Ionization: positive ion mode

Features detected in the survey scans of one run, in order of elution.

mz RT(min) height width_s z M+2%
526.538 16.87 3.2e1 4 - -
577.538 16.87 2.8e1 4 - -
560.515 16.87 2.4e1 3 - -
512.529 16.87 2.3e1 9 - -
549.530 16.87 2.2e1 4 - -
671.640 16.87 1.1e1 10 - -
359.243 16.87 9.1e0 4 - -
634.632 16.88 4.1e1 16 - -
273.171 16.88 3.4e1 6 - -
662.647 16.88 3.3e1 16 - -
628.580 16.88 3.0e1 5 - -
537.524 16.88 2.9e1 8 - -
733.621 16.88 5.1e0 3 - -
553.552 16.89 2.8e1 5 - -
619.611 16.89 2.8e1 7 - -
563.537 16.89 2.5e1 13 - -
105.959 16.89 1.4e1 7 - -
415.288 16.89 1.2e1 4 - -
636.640 16.90 4.4e1 7 - -
662.662 16.90 3.9e1 9 - -
676.670 16.90 2.9e1 4 - -
705.689 16.90 1.8e1 4 - -
525.514 16.90 1.6e1 3 - -
521.496 16.90 1.5e1 5 - -
111.021 16.90 1.5e1 11 - -
513.533 16.90 1.2e1 8 - -
566.569 16.90 4.5e1 12 1 -
589.548 16.90 3.5e1 4 - -
612.624 16.90 2.1e1 5 - -
617.584 16.90 1.9e1 8 - -
686.658 16.90 1.9e1 5 - -
639.664 16.90 1.8e1 10 - -
754.741 16.90 8.1e0 4 - -
588.553 16.91 3.0e1 5 - -
533.486 16.91 1.7e1 7 - -
112.115 16.91 7.1e0 9 - -
100.515 16.91 5.1e0 4 - -
618.608 16.92 3.9e1 13 - -
562.532 16.92 3.6e1 6 - -
129.991 16.92 1.8e1 5 - -
